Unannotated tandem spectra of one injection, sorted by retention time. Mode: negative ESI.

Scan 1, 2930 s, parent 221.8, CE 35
125.0	29
134.9	25
142.8	58
158.9	32
176.8	53
177.9	67
183.8	27
193.0	35
201.4	24
203.1	999
203.9	400
205.1	56
221.9	35

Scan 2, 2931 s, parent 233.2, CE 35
189.0	57
215.0	999
217.2	48
233.2	28

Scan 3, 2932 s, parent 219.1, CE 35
175.1	20
201.1	999

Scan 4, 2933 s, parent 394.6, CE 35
122.5	71
135.9	67
164.9	95
236.9	144
283.0	96
286.2	162
303.2	97
323.2	148
331.1	139
335.8	359
337.1	66
348.4	960
349.3	444
350.5	237
355.5	49
356.2	174
358.1	750
359.2	383
367.4	156
369.1	95
376.1	240
376.9	999
394.5	113

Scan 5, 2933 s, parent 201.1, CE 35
75.0	29
92.9	27
139.0	23
152.9	38
155.2	26
157.0	148
159.1	23
165.0	26
183.0	288
185.0	999

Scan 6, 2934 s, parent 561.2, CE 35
301.4	55
357.2	45
364.4	65
382.3	67
402.9	50
411.1	92
431.5	82
438.6	53
443.7	38
463.7	185
468.1	49
471.0	145
473.2	71
477.0	59
487.6	22
493.1	248
498.2	82
499.9	98
507.7	56
514.8	391
515.7	178
525.2	138
526.1	137
538.3	116
540.6	52
542.8	761
543.5	141
545.1	111
547.3	46
551.7	999
560.8	32
561.5	160

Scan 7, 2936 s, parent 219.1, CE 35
201.1	999
201.9	22
203.1	24

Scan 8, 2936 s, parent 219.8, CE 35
201.1	999
202.1	199

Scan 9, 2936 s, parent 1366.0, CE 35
1135.6	318
1235.9	387
1349.8	999

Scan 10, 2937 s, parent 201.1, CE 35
74.9	20
93.0	20
128.9	49
157.0	172
159.2	31
183.0	198
185.0	999

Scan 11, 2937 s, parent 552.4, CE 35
209.2	61
213.2	198
306.8	71
340.0	50
357.3	192
379.9	45
390.2	58
395.3	105
411.2	98
420.9	238
423.1	52
455.9	171
464.8	58
478.5	103
479.8	27
489.1	103
496.8	107
506.1	786
506.9	338
508.5	412
511.3	48
515.8	206
516.5	81
520.5	357
524.8	69
528.9	84
531.4	35
533.9	996
535.1	999
537.4	69

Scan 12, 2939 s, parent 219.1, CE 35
201.1	999
203.0	20

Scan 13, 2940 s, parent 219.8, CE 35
201.1	999
202.1	168

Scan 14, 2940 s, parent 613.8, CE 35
298.2	75
325.6	84
356.1	152
389.0	215
391.1	153
453.2	139
455.2	179
467.3	93
524.1	163
526.6	291
529.0	111
542.5	490
551.1	97
552.1	166
555.0	282
566.9	111
568.0	975
568.7	281
572.9	156
576.3	914
578.1	304
586.7	120
591.4	590
592.3	84
595.2	999
596.2	415

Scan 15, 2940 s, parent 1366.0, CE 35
1205.9	539
1348.1	999

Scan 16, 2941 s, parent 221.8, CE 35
118.9	28
126.7	26
177.0	96
178.0	51
201.0	42
202.2	48
203.1	999
204.0	249
221.8	31

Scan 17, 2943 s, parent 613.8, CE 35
376.2	157
428.9	234
439.2	82
483.1	169
487.1	83
495.0	177
511.7	50
516.8	90
523.2	79
525.9	162
528.3	120
545.2	620
556.3	225
567.0	219
567.7	500
570.1	272
571.1	292
583.3	192
591.9	150
595.6	830
596.4	348
599.0	139
604.1	999
613.8	131

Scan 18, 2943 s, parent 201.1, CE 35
75.0	79
92.9	52
129.1	49
139.2	36
157.1	200
159.1	74
183.0	215
185.1	999

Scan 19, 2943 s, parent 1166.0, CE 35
994.1	277
1006.0	999
1051.6	77
1120.0	31
1144.4	367

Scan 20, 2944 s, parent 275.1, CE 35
213.1	23
229.2	54
231.1	95
239.1	245
241.1	48
257.2	999

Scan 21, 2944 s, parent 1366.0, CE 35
781.7	999
1205.9	693
1307.7	816

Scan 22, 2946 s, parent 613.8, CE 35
311.1	250
379.1	186
435.3	331
455.2	102
477.2	893
505.0	123
517.3	150
525.4	139
530.1	379
540.3	278
545.5	153
549.8	182
567.2	538
568.3	667
569.6	809
578.1	250
582.3	408
586.6	196
590.7	116
594.5	567
596.3	999
604.9	131

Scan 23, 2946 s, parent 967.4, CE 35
826.9	892
855.1	999
878.8	583
922.3	359
923.4	289
945.1	497
948.9	313
949.6	885
950.6	324
954.5	260

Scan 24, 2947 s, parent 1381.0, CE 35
1232.2	999
1350.2	600

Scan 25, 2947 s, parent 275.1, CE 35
161.0	26
213.3	72
229.1	46
231.1	44
239.1	313
241.1	51
257.2	999

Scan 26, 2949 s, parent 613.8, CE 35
271.1	268
313.0	100
341.1	83
419.3	74
469.9	223
483.2	114
518.2	241
525.2	192
529.5	195
541.6	753
545.3	145
546.0	219
552.0	197
555.0	118
568.0	999
569.9	93
575.1	233
576.1	68
577.2	171
578.5	142
583.5	80
590.9	80
593.7	191
595.6	915
596.8	286
604.3	284
613.8	788

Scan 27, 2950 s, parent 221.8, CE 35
203.4	260
204.1	999

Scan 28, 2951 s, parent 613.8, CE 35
356.9	80
394.1	139
411.0	179
432.5	142
458.5	95
477.5	238
483.8	271
518.3	137
525.1	842
537.2	126
545.9	137
548.6	151
555.4	226
567.0	870
567.8	656
569.2	159
574.4	283
576.4	265
578.2	229
584.4	999
587.0	103
590.3	838
590.9	564
592.6	282
595.5	428
597.7	220
604.4	602

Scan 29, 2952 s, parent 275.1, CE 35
231.0	62
239.1	223
257.2	999

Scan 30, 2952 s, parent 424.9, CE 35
135.8	85
225.2	76
237.0	112
273.0	134
289.2	50
295.3	378
301.0	63
320.5	104
328.2	271
329.0	68
331.1	96
337.2	51
339.3	118
350.7	81
353.3	45
362.2	84
363.2	140
364.1	257
367.3	313
377.1	519
378.2	408
379.0	488
381.0	999
386.3	263
387.4	441
388.4	89
389.3	804
396.0	92
402.9	66
406.6	510
407.4	626

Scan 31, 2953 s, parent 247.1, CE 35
188.9	33
203.0	34
204.9	28
210.7	20
229.2	999

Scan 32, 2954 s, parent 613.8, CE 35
221.0	144
321.0	86
323.9	212
363.4	216
371.3	235
375.3	380
382.8	244
468.5	244
487.0	366
497.7	733
511.9	273
518.2	216
523.3	230
524.8	999
526.5	230
529.9	617
539.2	393
545.1	711
548.0	288
550.0	186
553.4	143
557.2	115
567.2	475
568.2	482
570.0	537
577.0	303
581.5	652
593.8	397
596.0	624
604.1	538
604.9	281
606.3	465

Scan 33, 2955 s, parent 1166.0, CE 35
885.6	64
906.0	287
934.2	82
944.8	84
1006.0	999
1143.9	54

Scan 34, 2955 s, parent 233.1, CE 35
215.1	999
233.1	23

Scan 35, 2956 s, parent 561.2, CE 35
161.0	169
179.2	67
254.9	148
311.2	107
331.0	156
341.4	70
362.2	221
365.3	179
373.1	169
411.5	71
420.3	76
429.2	195
431.5	114
439.1	119
444.9	106
446.7	188
465.1	173
473.7	114
490.0	126
493.0	89
497.1	356
498.6	158
499.8	200
503.2	96
514.8	999
515.7	254
516.9	144
518.5	90
525.3	181
529.6	191
542.0	153
543.1	233
544.0	256
551.7	151
552.5	107
561.0	96

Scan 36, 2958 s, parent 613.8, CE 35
268.1	162
339.1	620
351.0	122
408.3	274
414.8	600
475.9	303
488.3	492
513.1	352
517.1	791
522.6	534
545.9	257
548.3	574
553.0	121
565.2	230
567.4	678
568.0	999
569.2	485
570.4	162
572.8	393
576.2	661
579.1	218
591.2	269
595.8	602
596.8	479
613.6	496

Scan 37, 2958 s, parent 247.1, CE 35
163.0	24
176.4	24
203.1	55
211.0	60
229.1	999
231.3	49

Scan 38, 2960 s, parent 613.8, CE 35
265.2	94
369.0	68
405.3	112
463.1	108
485.0	44
523.5	191
524.9	311
525.6	434
539.2	48
549.7	63
551.8	131
567.6	999
568.4	293
569.5	59
570.2	63
573.9	272
583.0	73
587.7	84
589.0	97
590.9	310
594.7	220
595.7	195

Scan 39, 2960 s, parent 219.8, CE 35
175.1	62
201.0	999
201.9	316
203.1	60

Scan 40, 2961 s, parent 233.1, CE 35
188.9	39
215.1	999
217.3	31
232.8	37

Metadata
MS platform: LTQ-FT (Thermo Fisher Scientific)
Sample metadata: blank injection
Title: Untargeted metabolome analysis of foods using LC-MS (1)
